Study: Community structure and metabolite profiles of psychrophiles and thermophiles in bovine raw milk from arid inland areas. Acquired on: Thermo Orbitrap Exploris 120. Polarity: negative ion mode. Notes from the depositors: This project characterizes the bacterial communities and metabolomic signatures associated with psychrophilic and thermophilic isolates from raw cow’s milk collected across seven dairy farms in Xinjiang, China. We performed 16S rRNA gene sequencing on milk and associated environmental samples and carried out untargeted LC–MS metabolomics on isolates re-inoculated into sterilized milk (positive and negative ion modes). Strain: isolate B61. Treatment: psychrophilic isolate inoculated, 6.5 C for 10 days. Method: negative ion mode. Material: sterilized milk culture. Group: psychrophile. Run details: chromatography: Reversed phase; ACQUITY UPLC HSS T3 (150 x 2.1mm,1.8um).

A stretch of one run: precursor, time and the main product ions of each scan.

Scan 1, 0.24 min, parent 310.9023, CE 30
274.3215 53
274.8808 100
292.8899 56

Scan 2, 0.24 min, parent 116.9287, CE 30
73.0296 1
99.9259 2
116.9287 100

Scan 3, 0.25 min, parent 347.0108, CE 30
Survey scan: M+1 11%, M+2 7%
53.2533 92
108.2449 90
130.2500 93
162.5274 100
168.0498 92
220.8985 90
306.1796 97

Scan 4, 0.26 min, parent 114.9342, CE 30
41.9986 1
59.0139 2
70.0301 1
71.0139 2
71.0503 2
97.9317 2
114.9343 100

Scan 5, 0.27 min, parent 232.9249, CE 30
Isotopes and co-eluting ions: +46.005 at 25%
76.8864 13
103.8684 16
214.9151 41
232.9250 100

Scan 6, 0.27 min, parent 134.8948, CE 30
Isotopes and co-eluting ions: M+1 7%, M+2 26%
82.9071 6
134.8950 100

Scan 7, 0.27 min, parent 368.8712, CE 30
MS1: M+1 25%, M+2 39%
58.0408 47
73.9182 42
101.0560 43
116.9291 100

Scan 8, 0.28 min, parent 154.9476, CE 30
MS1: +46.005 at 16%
41.8789 15
44.0139 13
79.1077 13
83.2805 15
154.9480 100

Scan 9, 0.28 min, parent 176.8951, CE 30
61.9850 23
110.5444 18
120.6511 17
176.8959 100

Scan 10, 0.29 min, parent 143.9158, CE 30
53.9816 2
57.0346 3
85.0298 3
99.9260 100
100.0766 3
100.9263 3
101.0240 2
124.9882 3
143.9159 26

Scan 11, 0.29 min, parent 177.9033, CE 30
53.4968 28
82.1892 27
177.9031 100

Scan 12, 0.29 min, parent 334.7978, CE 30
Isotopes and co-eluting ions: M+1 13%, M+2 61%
51.6026 38
82.3496 37
106.4416 36
316.7901 60
330.2865 41
334.8002 100

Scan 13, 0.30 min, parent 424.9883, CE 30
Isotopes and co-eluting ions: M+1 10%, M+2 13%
56.0848 34
173.0460 100
215.0995 33
228.1396 34

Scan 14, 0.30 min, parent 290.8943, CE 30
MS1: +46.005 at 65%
54.5375 87
56.8009 97
83.4623 82
122.1339 95
138.0228 82
169.4417 100

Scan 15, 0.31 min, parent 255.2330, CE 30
84.9522 20
98.0250 34
208.0005 20
255.2320 100

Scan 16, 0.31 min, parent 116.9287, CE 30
73.0295 1
99.9259 2
116.9287 100

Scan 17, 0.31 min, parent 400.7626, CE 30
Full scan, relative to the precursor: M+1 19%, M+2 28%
65.8668 66
68.5413 68
72.4636 65
382.7564 100
400.7675 82

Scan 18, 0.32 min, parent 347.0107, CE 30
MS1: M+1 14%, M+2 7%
173.0467 100
211.8378 50
261.1412 48
317.9651 57

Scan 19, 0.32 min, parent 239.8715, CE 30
76.1930 8
134.5871 9
147.8332 9
239.8717 100

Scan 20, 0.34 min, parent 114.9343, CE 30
45.5044 4
47.6241 3
62.7914 3
114.9343 100

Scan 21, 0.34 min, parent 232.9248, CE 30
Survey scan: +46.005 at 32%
58.5328 15
67.0637 14
72.4790 15
96.1539 15
109.5775 16
164.3962 14
214.9151 48
232.9250 100

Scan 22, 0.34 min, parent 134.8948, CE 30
65.8881 6
121.9408 6
134.8950 100

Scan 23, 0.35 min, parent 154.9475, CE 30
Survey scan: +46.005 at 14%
70.1827 13
111.0204 37
154.9479 100

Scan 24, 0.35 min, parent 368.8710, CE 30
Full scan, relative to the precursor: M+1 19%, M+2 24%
178.9593 89
265.5309 89
267.6751 91
364.8372 100

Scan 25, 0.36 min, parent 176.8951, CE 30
78.9591 10
115.0402 13
159.0302 15
176.8953 100

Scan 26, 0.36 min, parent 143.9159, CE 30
48.7664 9
73.9104 9
99.9260 100
143.9167 18

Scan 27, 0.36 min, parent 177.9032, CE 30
98.3777 18
177.9035 100

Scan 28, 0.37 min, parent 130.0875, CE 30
69.7397 14
130.0877 100

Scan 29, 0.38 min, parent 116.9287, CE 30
73.0297 1
99.9259 2
116.9288 100

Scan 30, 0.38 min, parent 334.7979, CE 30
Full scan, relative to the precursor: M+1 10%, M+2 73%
62.1349 26
62.6764 25
171.1784 25
181.5127 26
210.6628 30
215.9499 26
239.6479 27
334.7986 100

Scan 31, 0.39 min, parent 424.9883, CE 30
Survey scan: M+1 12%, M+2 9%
57.7100 25
71.5533 25
77.1053 22
83.8145 27
129.5309 26
148.9073 25
173.0462 100
181.5265 25
244.7097 24

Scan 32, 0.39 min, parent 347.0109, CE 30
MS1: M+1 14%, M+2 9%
120.0233 9
129.0558 19
173.0457 100
328.9237 9

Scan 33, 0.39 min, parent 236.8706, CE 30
66.9478 12
81.0127 16
138.8285 12
236.8705 100

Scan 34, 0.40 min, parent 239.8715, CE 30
73.6034 10
90.7443 10
134.8742 11
140.7648 11
239.8720 100

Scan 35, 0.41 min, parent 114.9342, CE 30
43.0189 1
59.0139 2
71.0141 2
71.0504 3
97.9314 2
114.9343 100

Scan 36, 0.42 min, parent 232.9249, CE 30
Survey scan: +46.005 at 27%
59.9856 13
60.8393 14
69.8527 14
75.1665 14
88.6546 14
94.6992 16
214.9147 58
232.9254 100

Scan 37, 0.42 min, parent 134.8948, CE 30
131.2152 6
134.8951 100

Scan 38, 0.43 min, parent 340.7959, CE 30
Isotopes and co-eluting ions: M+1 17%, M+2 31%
62.2638 18
322.7897 20
340.7963 100

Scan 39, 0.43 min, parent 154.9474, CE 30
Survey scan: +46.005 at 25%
43.3455 14
46.4147 15
69.7729 14
95.5089 14
108.6055 14
111.0202 29
112.4281 21
154.9479 100

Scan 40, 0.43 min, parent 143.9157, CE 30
51.0083 2
71.0146 4
99.9260 100
100.0766 2
100.9257 2
124.9884 2
143.9160 29

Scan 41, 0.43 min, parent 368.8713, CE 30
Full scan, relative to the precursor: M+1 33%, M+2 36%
58.6209 79
59.9023 88
94.7703 77
119.7465 82
167.1704 100
186.0168 85
259.6669 88

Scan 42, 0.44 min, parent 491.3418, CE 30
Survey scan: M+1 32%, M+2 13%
53.0793 3
208.2613 3
433.2635 100
434.2642 16

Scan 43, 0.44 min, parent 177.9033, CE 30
57.0845 31
58.0127 29
72.9086 29
88.8931 36
103.0282 33
132.1521 31
177.9032 100

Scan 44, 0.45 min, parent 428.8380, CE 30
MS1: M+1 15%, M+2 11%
53.4964 19
56.4982 21
67.4921 21
83.2513 21
91.7349 22
116.9289 100
221.3354 21
379.6891 23
398.5026 21

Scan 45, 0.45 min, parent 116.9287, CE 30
73.0297 1
99.9259 2
116.9288 100

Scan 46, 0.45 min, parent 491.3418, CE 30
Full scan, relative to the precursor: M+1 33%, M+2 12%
125.8828 8
140.0225 7
277.3242 8
433.2637 61
434.2643 100
435.2610 17

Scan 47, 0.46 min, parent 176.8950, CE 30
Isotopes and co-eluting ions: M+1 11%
43.6383 25
54.4829 22
98.0252 23
147.6091 20
176.8948 100

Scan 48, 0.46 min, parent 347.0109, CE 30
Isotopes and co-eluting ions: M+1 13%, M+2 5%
103.1052 9
129.0561 17
153.9709 11
173.0462 100
243.8207 12
282.8928 11
308.3653 11

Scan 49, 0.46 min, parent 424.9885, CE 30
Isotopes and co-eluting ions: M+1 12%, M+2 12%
59.2720 25
96.1733 23
152.2249 28
173.0456 100
201.0394 39

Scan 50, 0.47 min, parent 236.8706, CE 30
56.2036 11
66.1631 9
69.4419 12
106.3376 10
117.9472 10
145.4570 12
158.1110 10
162.6625 10
164.2525 9
236.8708 100

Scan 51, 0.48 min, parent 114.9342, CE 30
49.5714 4
55.3590 4
55.8277 4
63.5624 4
94.7448 4
101.7412 4
114.9343 100

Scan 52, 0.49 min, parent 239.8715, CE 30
70.0142 10
171.9722 9
222.8620 11
239.8723 100

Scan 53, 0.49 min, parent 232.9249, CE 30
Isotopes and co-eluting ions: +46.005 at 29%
124.7525 12
160.4124 12
214.9150 35
232.9257 100

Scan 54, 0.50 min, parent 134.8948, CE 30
42.3932 8
105.2636 6
134.8951 100

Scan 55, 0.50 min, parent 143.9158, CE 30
55.0191 3
85.0303 3
99.0455 3
99.9260 100
100.0771 3
143.9158 26

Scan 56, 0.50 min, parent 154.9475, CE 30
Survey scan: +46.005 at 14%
57.5104 12
66.7788 15
70.6483 16
70.6730 12
82.2062 12
111.0202 32
154.9478 100

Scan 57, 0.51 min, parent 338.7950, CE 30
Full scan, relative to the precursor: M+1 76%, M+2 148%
82.0221 36
140.0421 44
178.1665 33
260.3208 44
338.7956 100

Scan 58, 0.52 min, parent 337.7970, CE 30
89.2160 41
98.6182 37
102.8156 36
263.7474 41
319.7866 44
337.7959 100

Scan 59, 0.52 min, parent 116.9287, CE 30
73.0297 1
99.9259 2
116.9287 100

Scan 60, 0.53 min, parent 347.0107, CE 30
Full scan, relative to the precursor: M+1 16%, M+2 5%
50.6642 11
84.4692 10
129.0561 23
173.0458 100
310.7485 12

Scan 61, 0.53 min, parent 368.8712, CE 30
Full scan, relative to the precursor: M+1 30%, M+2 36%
57.2068 92
74.4981 94
76.1740 88
116.1832 90
152.5507 97
160.0225 100
181.4684 91
235.0119 91
274.4659 96

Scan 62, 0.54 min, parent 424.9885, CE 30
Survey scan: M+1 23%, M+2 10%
53.1370 46
89.1084 48
90.8239 46
95.8358 51
106.7076 56
156.1879 49
173.0458 100
292.4920 48

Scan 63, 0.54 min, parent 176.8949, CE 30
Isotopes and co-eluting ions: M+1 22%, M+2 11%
53.9459 22
54.9257 25
143.8314 25
176.8961 100

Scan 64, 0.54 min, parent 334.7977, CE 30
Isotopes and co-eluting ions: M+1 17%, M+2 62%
248.1246 49
296.8822 41
305.3793 51
334.7983 100

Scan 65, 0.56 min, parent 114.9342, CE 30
108.3733 4
114.9343 100

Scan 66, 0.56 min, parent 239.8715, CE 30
59.9170 2
91.1019 2
116.9292 2
160.8938 2
173.0466 2
194.9070 3
197.0315 2
221.8601 2
223.0292 3
239.8716 100

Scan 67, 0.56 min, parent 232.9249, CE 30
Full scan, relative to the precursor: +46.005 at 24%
107.8504 17
165.9845 18
214.9144 65
232.9260 100

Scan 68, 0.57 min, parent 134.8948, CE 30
56.0282 6
134.8949 100

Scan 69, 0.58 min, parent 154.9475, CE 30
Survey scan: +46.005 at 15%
45.0722 13
111.0203 28
137.1183 11
154.9475 100

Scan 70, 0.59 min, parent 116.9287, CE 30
73.0296 1
99.9259 2
116.9288 100

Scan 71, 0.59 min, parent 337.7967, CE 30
81.0910 28
150.1403 23
337.7980 100

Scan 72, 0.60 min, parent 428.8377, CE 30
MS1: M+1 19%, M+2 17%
116.9290 100
196.8439 23
405.7119 23

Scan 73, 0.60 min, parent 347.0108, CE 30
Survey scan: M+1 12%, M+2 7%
114.0963 9
129.0564 17
173.0458 100
303.8387 9

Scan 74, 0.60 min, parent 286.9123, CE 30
73.3032 28
143.3424 25
147.9287 27
177.1241 30
203.3078 27
232.9252 100
233.5025 29

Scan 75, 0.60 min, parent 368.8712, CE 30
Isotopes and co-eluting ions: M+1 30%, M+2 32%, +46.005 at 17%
53.7133 96
149.3286 98
230.9585 100
325.4793 94

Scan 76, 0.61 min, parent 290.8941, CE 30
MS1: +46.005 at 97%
62.2582 96
67.6694 100
79.7919 83
108.7076 83
111.2419 96
143.4410 88
151.6986 88
165.9001 98

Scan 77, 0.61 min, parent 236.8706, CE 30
66.8309 11
80.4775 13
236.8705 100

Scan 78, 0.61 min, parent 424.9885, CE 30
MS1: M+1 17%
62.6768 37
68.7051 40
80.2822 40
127.4361 44
154.9461 36
173.0463 100
252.4618 37
279.8163 40

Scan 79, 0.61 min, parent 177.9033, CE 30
45.8055 21
46.8566 22
53.2848 23
92.8826 22
164.9960 22
177.9035 100

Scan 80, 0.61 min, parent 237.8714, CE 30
143.0291 12
149.1768 14
219.8625 13
220.8584 19
237.8709 100

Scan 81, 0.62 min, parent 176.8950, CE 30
40.3187 26
42.9884 30
48.1360 26
60.5872 27
73.7673 27
85.3400 35
102.8054 25
108.1683 27
118.7586 30
176.8961 100

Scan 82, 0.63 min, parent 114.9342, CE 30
46.6562 4
51.2521 4
58.4233 4
62.6398 4
114.9343 100

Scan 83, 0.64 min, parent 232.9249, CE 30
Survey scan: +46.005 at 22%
145.8197 22
185.0727 20
214.9142 71
232.9253 100

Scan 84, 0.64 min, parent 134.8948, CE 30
55.0449 6
59.0082 5
134.8950 100

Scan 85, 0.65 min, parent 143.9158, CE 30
41.4334 9
54.1443 7
64.4411 8
99.9260 100
143.9163 19

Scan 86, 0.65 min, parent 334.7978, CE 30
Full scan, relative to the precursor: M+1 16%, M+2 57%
152.0130 14
173.0667 16
194.8784 16
316.7888 22
334.7990 100

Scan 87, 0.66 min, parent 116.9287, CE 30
73.0297 2
99.9259 2
116.9288 100

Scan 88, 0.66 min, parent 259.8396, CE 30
179.8829 100
180.8840 3
259.8401 6

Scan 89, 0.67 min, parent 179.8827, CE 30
54.7054 3
64.1936 3
66.3962 3
71.8573 2
95.6360 3
99.9263 8
179.8828 100

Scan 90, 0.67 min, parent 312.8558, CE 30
156.8952 6
239.8715 16
240.8712 100
294.8446 3

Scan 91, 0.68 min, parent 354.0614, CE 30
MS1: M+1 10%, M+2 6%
52.5922 14
56.8661 14
65.6894 12
69.0799 17
85.9227 15
87.3694 12
96.9602 100
101.5595 17
114.5796 13
149.2548 12

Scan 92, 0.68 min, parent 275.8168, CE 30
51.6297 13
84.2718 14
116.9288 41
178.9034 16
195.8603 100

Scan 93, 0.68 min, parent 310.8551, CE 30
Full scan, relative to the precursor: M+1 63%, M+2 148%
237.8715 33
237.9013 2
238.8704 100
239.8716 21

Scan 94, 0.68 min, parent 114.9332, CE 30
46.2340 4
46.7498 3
58.1432 3
86.1286 3
111.7424 3
114.9337 100

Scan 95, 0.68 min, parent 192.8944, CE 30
96.9605 44
112.9373 68
128.9325 11
174.9004 100

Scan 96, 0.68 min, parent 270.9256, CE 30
53.1948 25
55.6101 24
79.7655 23
96.9607 45
114.9346 100
189.1181 21
189.4964 22
240.3828 25

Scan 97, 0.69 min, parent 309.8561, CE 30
236.8708 25
237.8715 100
238.8704 36

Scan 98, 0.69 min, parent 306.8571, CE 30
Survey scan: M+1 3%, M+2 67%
57.7236 8
67.1785 8
79.0734 8
83.8480 9
94.5358 9
199.6954 7
234.8728 100

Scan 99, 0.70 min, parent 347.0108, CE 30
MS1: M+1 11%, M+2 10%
149.1754 86
173.0471 100
303.5907 91

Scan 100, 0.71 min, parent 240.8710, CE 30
96.9159 2
96.9599 3
197.1198 3
240.8711 100
